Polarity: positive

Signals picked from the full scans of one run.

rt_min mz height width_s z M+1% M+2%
7.96 482.207 7.0e1 10 - - -
7.97 518.095 4.2e1 10 - - -
7.97 317.044 3.5e1 12 - - -
7.98 182.974 4.7e1 4 - - -
7.99 186.957 1.1e2 26 - - -
8.00 335.053 4.1e1 13 - - -
8.03 154.990 5.1e1 22 - - -
8.06 156.972 3.6e1 9 - - -
8.10 111.983 5.6e1 64 - - -
8.11 171.995 3.6e1 18 - - -
8.12 102.014 5.0e1 25 - - -
8.12 156.966 3.8e1 3 - - -
8.14 186.955 1.1e2 7 - - -
8.20 154.989 5.0e1 5 - - -
8.21 228.194 6.6e1 20 - - -
8.24 186.958 1.0e2 3 - - -
8.26 115.964 3.3e1 44 - - -
8.35 186.956 1.1e2 9 - - -
8.40 141.960 9.4e1 97 - - -
8.40 154.989 5.4e1 34 - - -
8.42 111.984 4.4e1 17 - - -
8.44 102.012 4.3e1 10 - - -
8.44 182.978 3.7e1 3 - - -
8.45 169.978 3.4e1 22 - - -
8.46 130.008 8.5e1 381 - - -
8.49 182.976 4.7e1 7 - - -
8.50 156.971 3.7e1 6 - - -
8.57 186.957 1.2e2 136 - - -
8.61 159.965 3.8e1 30 - - -
8.70 154.986 5.1e1 4 - - -
8.70 102.010 3.3e1 4 - - -
8.71 159.967 4.4e1 3 - - -
8.82 182.973 4.8e1 4 - - -
8.82 184.980 3.4e1 10 - - -
8.90 111.984 4.6e1 56 - - -
8.90 139.990 3.6e1 4 - - -
8.92 425.123 7.9e1 6 - - -
8.92 369.164 6.1e1 3 - - -
8.93 432.227 1.4e2 26 - - -
8.93 466.210 1.2e2 7 1 34 -
